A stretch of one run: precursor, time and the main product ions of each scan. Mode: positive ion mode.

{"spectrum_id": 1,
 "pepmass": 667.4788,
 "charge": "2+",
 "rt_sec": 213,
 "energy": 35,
 "peaks": [[131.0700,10],[133.0857,100],[134.0891,12],[161.1166,8],[173.4582,87],[177.1120,59],[221.1382,26],[235.6789,9],[238.9531,8],[243.1507,8],[267.2660,9],[269.2831,9],[280.9167,8],[311.6935,8],[313.3112,9],[339.2899,11],[353.2701,9],[357.3372,16],[423.5405,7],[431.3246,8],[615.4969,17],[632.4964,23],[667.4729,21],[828.5151,10],[943.0887,8],[1053.7662,10],[1113.7585,11],[1284.7352,9]]}

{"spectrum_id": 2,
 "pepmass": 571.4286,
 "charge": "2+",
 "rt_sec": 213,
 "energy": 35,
 "peaks": [[115.3467,5],[117.0910,11],[121.3820,6],[123.4630,5],[133.0858,55],[134.0894,9],[134.6742,6],[173.4588,100],[177.1122,21],[294.8543,7],[322.0473,7],[330.7360,8],[355.1091,8],[366.0114,8],[411.7519,8],[415.0865,8],[428.7641,11],[537.4127,14],[543.9332,8],[555.4384,8],[1071.8147,8]]}

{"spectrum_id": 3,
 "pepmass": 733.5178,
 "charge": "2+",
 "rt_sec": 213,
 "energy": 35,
 "peaks": [[133.0857,100],[134.0892,12],[147.3413,15],[147.3510,17],[147.3607,28],[147.3714,10],[155.0990,9],[173.4528,16],[173.4618,56],[177.1121,27],[189.5466,9],[221.1383,15],[238.4668,9],[309.1900,11],[313.2904,9],[313.3098,16],[449.8922,9],[684.0698,10],[725.5103,10],[792.7645,9],[810.7720,10],[882.1342,11],[923.5687,11],[1107.6271,10],[1127.6060,12],[1229.8878,12],[1273.9012,17],[1461.7139,10]]}

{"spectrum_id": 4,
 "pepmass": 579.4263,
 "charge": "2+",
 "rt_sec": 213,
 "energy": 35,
 "peaks": [[117.0908,13],[133.0857,100],[173.4560,45],[173.4655,22],[177.1121,45],[199.1253,17],[201.3870,6],[221.1384,26],[221.6396,6],[243.1510,9],[265.1641,8],[313.3099,12],[362.4178,6],[397.2435,8],[450.2765,10],[450.7756,8],[579.4267,7],[591.3552,8],[635.3814,8],[643.6901,6],[652.4090,8],[679.4151,8],[723.4366,12],[859.3646,7],[876.6653,8],[877.6667,8],[920.6904,10],[1025.2061,7]]}

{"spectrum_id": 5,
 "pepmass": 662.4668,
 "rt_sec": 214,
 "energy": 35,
 "peaks": [[83.0853,11],[89.0596,16],[133.0857,19],[171.7932,8],[228.2877,9],[257.2307,9],[303.1294,9],[490.1402,8],[539.7287,9],[627.4644,12],[662.4692,100]]}

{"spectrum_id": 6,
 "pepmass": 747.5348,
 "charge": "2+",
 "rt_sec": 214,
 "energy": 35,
 "peaks": [[131.0703,6],[133.0857,100],[147.3398,7],[147.3504,8],[147.3607,16],[155.0989,8],[173.4538,9],[173.4629,25],[177.1119,40],[184.0730,6],[199.1253,11],[221.1381,26],[243.1517,6],[265.1651,7],[309.1888,6],[341.3412,19],[353.2178,10],[355.7923,9],[385.3683,9],[730.5322,10],[739.5219,6],[784.4870,7],[850.5480,7],[916.5704,8],[1124.8167,8],[1212.8696,7],[1256.8905,6],[1301.9210,9]]}

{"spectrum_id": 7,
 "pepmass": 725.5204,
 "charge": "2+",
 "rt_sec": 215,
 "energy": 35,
 "peaks": [[133.0857,75],[136.9404,8],[156.1861,9],[173.4619,100],[177.1120,37],[179.0050,8],[183.0568,8],[185.6909,8],[221.1386,15],[227.1268,14],[231.7050,9],[233.4221,8],[243.1510,12],[247.2413,12],[253.4609,9],[258.1206,9],[259.8047,10],[341.3405,12],[386.3695,10],[425.2539,14],[474.6931,10],[493.3908,15],[555.3094,10],[663.4813,10],[734.4800,10],[1092.4857,11],[1100.7400,11],[1411.4436,10]]}

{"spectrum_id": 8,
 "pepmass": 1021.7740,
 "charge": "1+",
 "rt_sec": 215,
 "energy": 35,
 "peaks": [[103.0470,44],[115.1267,48],[119.0855,49],[173.2039,64],[200.0205,67],[253.7798,65],[589.3398,73],[946.2999,100]]}

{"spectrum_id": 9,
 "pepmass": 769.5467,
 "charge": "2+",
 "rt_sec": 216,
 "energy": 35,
 "peaks": [[133.0857,90],[136.0888,7],[146.8049,7],[147.8349,8],[159.7574,8],[173.4578,100],[177.1119,47],[221.1385,14],[224.6866,10],[264.6905,10],[314.5494,10],[647.5041,10],[761.5372,13],[769.5393,26],[839.6337,9],[919.1798,13],[960.5963,13],[1146.1074,10],[1251.7339,11]]}

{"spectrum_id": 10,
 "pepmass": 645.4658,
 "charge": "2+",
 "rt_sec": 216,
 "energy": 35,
 "peaks": [[117.0908,14],[124.3808,11],[125.0137,10],[129.0993,10],[132.8312,12],[133.0856,72],[134.0892,15],[147.3386,18],[147.3489,20],[147.3587,49],[147.3686,14],[147.3783,11],[149.8597,11],[153.4977,13],[173.4575,100],[177.1121,36],[186.7183,12],[221.1383,23],[234.0472,15],[260.7077,15],[271.5297,14],[283.1751,16],[300.7162,14],[352.0991,14],[490.1741,19],[756.2759,19],[1030.4630,18]]}

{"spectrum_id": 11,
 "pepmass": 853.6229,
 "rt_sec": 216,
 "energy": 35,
 "peaks": [[93.0697,37],[95.0853,67],[107.0853,38],[109.1011,100],[120.0061,35],[125.0956,49],[129.1590,41],[131.0852,47],[198.1131,60],[284.8907,58],[293.2109,70],[305.8505,62],[395.4229,72],[715.8632,56]]}

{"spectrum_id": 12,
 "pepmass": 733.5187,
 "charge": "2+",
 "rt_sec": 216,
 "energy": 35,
 "peaks": [[131.0701,8],[133.0857,100],[134.0891,7],[173.4554,33],[173.4651,28],[175.0960,8],[177.1120,42],[184.0728,9],[219.5606,6],[221.1383,28],[229.6519,8],[313.3101,10],[339.2903,9],[350.3065,7],[357.3367,12],[358.3400,11],[392.3910,6],[449.7464,6],[450.7564,7],[463.2022,6],[511.3322,6],[554.0747,9],[719.0512,6],[747.8439,7],[961.5933,6],[1093.6713,6],[1094.6940,7],[1275.2294,7]]}

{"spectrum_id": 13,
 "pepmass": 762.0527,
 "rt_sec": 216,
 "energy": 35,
 "peaks": [[87.0437,30],[89.0596,83],[95.0854,40],[111.1139,30],[131.0697,33],[133.0857,100],[135.1452,33],[143.8174,32],[144.1611,39],[175.9077,39],[177.1116,50],[184.0733,51],[206.2337,44],[221.1373,42],[399.0785,54],[449.1920,46],[452.8156,60]]}

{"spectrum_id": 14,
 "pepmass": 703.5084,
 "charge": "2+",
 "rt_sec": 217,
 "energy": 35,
 "peaks": [[131.0700,7],[133.0857,100],[134.0891,9],[173.4599,81],[177.1120,56],[178.1157,8],[199.1252,13],[207.6387,8],[221.1383,21],[236.3363,8],[243.1505,8],[243.6533,7],[265.1646,13],[309.1910,7],[341.3418,13],[353.2181,11],[385.3692,10],[485.2960,9],[686.5121,11],[694.9968,8],[695.4924,12],[784.4893,8],[828.5213,9],[872.5449,12],[1036.7714,9],[1080.7966,7],[1081.7975,15],[1124.8213,12]]}

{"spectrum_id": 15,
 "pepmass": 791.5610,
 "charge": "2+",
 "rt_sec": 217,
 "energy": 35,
 "peaks": [[133.0857,75],[173.4619,41],[177.1120,35],[184.0732,100],[185.0764,15],[199.1251,11],[221.1382,21],[229.6515,6],[251.6652,6],[265.1651,5],[283.1743,5],[309.1904,7],[341.3414,8],[353.2172,6],[535.3298,4],[757.5533,10],[773.5548,8],[774.5629,8],[783.5430,9],[791.5623,34],[916.5709,5],[1041.9104,5],[1048.6477,6],[1068.6538,5],[1080.7965,6],[1124.8267,5],[1213.8752,8],[1475.5972,5]]}

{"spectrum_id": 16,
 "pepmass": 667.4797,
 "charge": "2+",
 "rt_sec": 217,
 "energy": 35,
 "peaks": [[133.0857,100],[161.1178,10],[173.4571,90],[173.4665,20],[177.1121,46],[199.1247,9],[221.1382,33],[221.6397,12],[229.6518,12],[275.2012,13],[313.3094,14],[357.3378,8],[361.3780,8],[397.2435,8],[467.4534,8],[587.4674,17],[615.4977,31],[632.4951,22],[652.4167,8],[658.9641,16],[683.6141,9],[784.4894,8],[828.5211,9],[861.4506,8],[880.8469,8],[899.5402,8],[1008.7341,8],[1096.7891,9]]}

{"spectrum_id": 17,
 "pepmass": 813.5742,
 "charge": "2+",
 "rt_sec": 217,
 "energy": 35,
 "peaks": [[147.3379,16],[147.3486,23],[147.3581,43],[147.3690,14],[173.4593,100],[174.2209,14],[177.1120,80],[184.0730,30],[221.1384,43],[234.0213,14],[239.1503,13],[243.1513,21],[283.1742,18],[319.2269,16],[335.3480,14],[341.3420,27],[355.7928,15],[357.2307,15],[439.5582,13],[465.3621,13],[472.6628,13],[564.9694,15],[588.9225,14],[590.4866,17],[599.3192,15],[692.8017,17],[760.5817,23],[813.5645,88]]}

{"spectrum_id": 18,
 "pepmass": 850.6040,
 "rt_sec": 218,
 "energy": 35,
 "peaks": [[89.0597,12],[93.0694,10],[95.0853,14],[107.0854,13],[109.1011,14],[121.1009,15],[227.1277,23],[249.9770,12],[261.2203,10],[276.1388,10],[277.2154,16],[293.7412,11],[389.9046,14],[463.9201,11],[491.3721,15],[493.3929,14],[521.3836,13],[535.3679,12],[542.6810,13],[551.3165,16],[570.6340,14],[588.1210,12],[615.4974,21],[688.6457,12],[705.0145,13],[802.9006,14],[832.6254,17],[850.5944,100]]}

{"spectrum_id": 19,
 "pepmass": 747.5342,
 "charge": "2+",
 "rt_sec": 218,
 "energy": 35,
 "peaks": [[133.0857,100],[147.3452,7],[147.3551,16],[147.3643,9],[147.3743,8],[173.4558,20],[173.4653,13],[177.1120,55],[199.1252,9],[221.1381,24],[243.1515,7],[309.1917,7],[341.3413,16],[353.2178,7],[385.3683,13],[397.2445,7],[653.6897,7],[730.5358,9],[739.0220,8],[739.5214,13],[872.5371,7],[960.5843,9],[1004.6160,9],[1048.6434,7],[1124.8138,7],[1212.8757,8],[1257.8948,8],[1300.9275,8]]}

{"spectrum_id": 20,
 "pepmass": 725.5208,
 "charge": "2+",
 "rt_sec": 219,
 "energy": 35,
 "peaks": [[133.0857,100],[134.0890,8],[161.1173,8],[173.4531,13],[173.4624,75],[175.0962,8],[177.1119,43],[192.5328,7],[199.1257,10],[218.7298,8],[221.1381,23],[265.1645,14],[309.1913,7],[341.3418,18],[353.2162,9],[355.7921,11],[371.2279,8],[385.3681,13],[396.9299,7],[397.2436,10],[514.8013,8],[717.5100,11],[725.5244,13],[916.5639,13],[960.5920,8],[1080.7971,11],[1125.8232,8],[1169.8502,8]]}

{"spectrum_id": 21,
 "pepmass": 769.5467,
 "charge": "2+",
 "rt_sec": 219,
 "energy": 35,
 "peaks": [[131.0700,7],[133.0857,100],[173.4527,9],[173.4617,40],[175.0966,7],[177.1120,45],[178.1155,7],[199.1252,11],[221.1385,20],[283.1744,5],[309.1900,9],[341.3429,12],[353.2168,7],[385.3691,10],[397.2448,7],[761.0325,7],[761.5336,12],[769.5434,20],[805.3416,5],[916.5654,6],[1048.6465,5],[1092.6705,11],[1125.8214,6],[1136.6998,8],[1169.8521,6],[1257.8982,6],[1300.9340,8],[1345.9513,7]]}

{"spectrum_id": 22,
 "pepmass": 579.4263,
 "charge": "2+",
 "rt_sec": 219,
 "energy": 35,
 "peaks": [[117.0908,12],[133.0857,100],[134.0891,11],[173.4616,58],[175.0963,10],[177.1120,47],[199.1254,15],[221.1383,22],[243.1515,7],[283.1750,9],[309.1902,7],[313.3098,16],[314.3130,6],[341.7784,8],[357.3354,8],[450.7766,11],[570.9114,10],[591.3572,7],[652.4112,9],[679.4115,8],[696.4365,7],[723.4399,8],[740.4650,11],[767.4632,9],[828.5158,10],[832.6418,9],[964.7117,6],[1110.0614,6]]}

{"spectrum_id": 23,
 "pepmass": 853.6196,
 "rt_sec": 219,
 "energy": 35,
 "peaks": [[91.0540,44],[93.0698,63],[95.0854,66],[99.9391,49],[104.0278,46],[107.0855,49],[108.8513,48],[109.1011,71],[115.9844,49],[119.0591,57],[121.1011,71],[124.0834,59],[125.0961,82],[155.9356,64],[162.0227,61],[170.9642,61],[222.8953,76],[227.1277,78],[261.2211,100],[517.9107,87],[618.6289,84],[689.8279,78]]}

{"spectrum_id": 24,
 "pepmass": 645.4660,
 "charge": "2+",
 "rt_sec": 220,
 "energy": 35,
 "peaks": [[117.0906,10],[131.0697,7],[133.0855,100],[134.0889,10],[173.4528,14],[173.4622,78],[174.5679,7],[177.1117,52],[182.6953,7],[190.1475,6],[199.6264,7],[221.1380,17],[229.6521,9],[245.7852,6],[248.7972,7],[277.0947,8],[283.1748,10],[309.1902,10],[313.3097,11],[335.2191,13],[336.2221,8],[353.2157,8],[392.0886,8],[428.6674,7],[505.3560,8],[537.4138,8],[571.0369,8],[594.1451,8]]}

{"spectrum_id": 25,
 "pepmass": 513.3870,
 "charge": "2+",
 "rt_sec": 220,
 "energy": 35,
 "peaks": [[117.0909,8],[133.0856,100],[147.3493,7],[147.3584,14],[147.3686,7],[155.0988,8],[173.4547,14],[173.4641,20],[177.1119,44],[199.1251,17],[221.1382,16],[243.1508,9],[309.1914,6],[313.3100,12],[318.7927,12],[327.2017,24],[328.2046,32],[384.2362,16],[408.7876,12],[426.7964,9],[471.7950,15],[489.8087,9],[496.3925,15],[547.3330,10],[564.3579,6],[591.3597,7],[679.4092,7],[876.6638,7]]}

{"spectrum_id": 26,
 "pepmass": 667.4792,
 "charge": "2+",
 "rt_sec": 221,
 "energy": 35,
 "peaks": [[131.0703,8],[133.0856,100],[154.4873,8],[169.3006,7],[173.4616,88],[177.1119,44],[199.1247,22],[221.1381,39],[257.1902,8],[265.1628,8],[275.2008,11],[313.3103,15],[339.2889,12],[353.2172,10],[357.3363,14],[395.2438,8],[414.6750,7],[505.3890,8],[587.4623,15],[605.4801,10],[614.4891,10],[615.4963,15],[632.4961,24],[659.4677,9],[828.5135,11],[855.5085,9],[1052.7734,12],[1097.7930,12]]}

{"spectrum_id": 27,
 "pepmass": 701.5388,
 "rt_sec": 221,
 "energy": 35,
 "peaks": [[89.0600,100],[97.1018,68],[109.1016,72],[114.1416,39],[130.8260,39],[133.0865,93],[134.9150,35],[160.0186,50],[161.1458,35],[162.0991,38],[229.1447,52],[237.8179,41],[379.4076,43],[466.3613,71],[505.3927,52],[506.3957,90],[593.8578,39],[666.4976,79]]}

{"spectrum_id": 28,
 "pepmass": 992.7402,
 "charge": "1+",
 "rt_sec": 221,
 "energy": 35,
 "peaks": [[99.8773,30],[102.9746,34],[105.0696,75],[109.1011,75],[119.0854,49],[133.0859,100],[139.1106,53],[145.1015,58],[172.8701,52],[184.8141,49],[186.7917,59],[208.9638,51],[273.1853,73],[277.2165,79],[293.2111,60],[449.1464,63],[505.3530,81],[615.5007,65],[629.4792,94],[643.4526,62],[647.4839,67],[818.4158,63],[975.2950,66]]}

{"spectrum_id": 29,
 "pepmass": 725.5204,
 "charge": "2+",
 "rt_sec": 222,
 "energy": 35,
 "peaks": [[126.8379,6],[131.0699,8],[133.0857,100],[135.3087,5],[142.8218,5],[147.3999,7],[152.0781,6],[152.2240,6],[157.9970,6],[161.5640,6],[173.4601,96],[177.1119,48],[194.8224,6],[219.0763,8],[221.1379,23],[243.1520,8],[283.1728,8],[385.3679,14],[410.0633,7],[515.1347,9],[684.3705,8],[725.5262,11],[874.7318,7],[973.9832,10],[1329.5385,9]]}

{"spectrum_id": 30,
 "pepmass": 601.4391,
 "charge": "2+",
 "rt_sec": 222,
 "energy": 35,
 "peaks": [[117.0910,13],[131.0703,8],[133.0858,100],[134.0891,18],[147.3450,12],[147.3551,34],[147.3651,16],[147.3746,13],[173.4540,18],[173.4633,44],[177.1120,53],[177.1538,8],[181.5878,7],[184.4615,8],[184.6375,8],[199.6268,9],[206.6577,8],[221.1382,27],[237.6555,8],[321.8678,9],[357.3357,10],[416.2571,10],[473.2884,11],[549.5702,10],[585.4566,10],[647.5906,11],[829.5076,12],[1102.7159,9]]}

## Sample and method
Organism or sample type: Homo sapiens
Mass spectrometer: Obitrap ID-X Tribrid
Sample: time: 872 days post-mortem; material: tibial bone; clinical group: deceased body donor; decomposition stage: Skeletonised; method: reversed-phase C18, positive ESI, lipidomics
Project: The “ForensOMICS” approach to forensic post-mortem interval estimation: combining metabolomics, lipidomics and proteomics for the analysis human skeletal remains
